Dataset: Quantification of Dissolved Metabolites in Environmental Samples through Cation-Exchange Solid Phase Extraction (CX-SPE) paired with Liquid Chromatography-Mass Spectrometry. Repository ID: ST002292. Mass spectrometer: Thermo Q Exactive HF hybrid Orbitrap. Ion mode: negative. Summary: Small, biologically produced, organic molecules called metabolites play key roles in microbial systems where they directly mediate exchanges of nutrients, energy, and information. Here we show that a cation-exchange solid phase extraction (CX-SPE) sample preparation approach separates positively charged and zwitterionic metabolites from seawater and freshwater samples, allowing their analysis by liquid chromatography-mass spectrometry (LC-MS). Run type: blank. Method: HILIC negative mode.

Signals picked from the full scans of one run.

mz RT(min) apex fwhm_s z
177.040 12.57 8.0e4 44 -
192.998 12.57 7.8e4 10 -
61.027 12.57 7.2e4 36 -
170.009 12.57 6.3e4 10 -
133.013 12.57 4.7e4 8 -
158.016 12.57 4.0e4 10 -
219.088 12.57 3.4e4 16 -
120.037 12.59 1.1e5 14 -
102.027 12.59 1.1e5 11 -
143.026 12.59 6.5e4 9 -
78.973 12.59 3.5e4 6 -
93.018 12.60 3.4e4 39 -
180.077 12.62 4.8e4 90 -
351.143 12.63 4.6e4 13 -
61.116 12.65 1.8e5 15 -
355.154 12.65 1.1e5 9 -
397.114 12.65 1.0e5 11 -
481.096 12.65 9.0e4 11 -
388.123 12.65 6.9e4 12 -
399.155 12.65 6.0e4 8 -
415.142 12.65 6.0e4 11 -
374.128 12.65 4.9e4 10 -
381.204 12.65 3.7e4 36 -
122.054 12.65 3.4e4 24 -
175.024 12.67 9.2e4 17 -
76.987 12.68 7.7e4 8 -
227.023 12.68 5.2e4 14 -
212.236 12.68 4.0e4 29 -
391.124 12.70 1.5e5 12 -
129.018 12.70 4.4e4 61 -
212.132 12.71 7.6e4 66 -
149.054 12.71 5.1e4 10 -
139.975 12.71 3.7e4 23 -
139.006 12.73 9.4e4 4 -
211.912 12.73 6.0e4 19 -
227.027 12.73 5.1e4 30 -
96.987 12.73 3.4e4 72 -
203.057 12.73 3.4e4 19 -
61.017 12.75 1.6e5 11 -
78.973 12.75 4.2e4 23 -
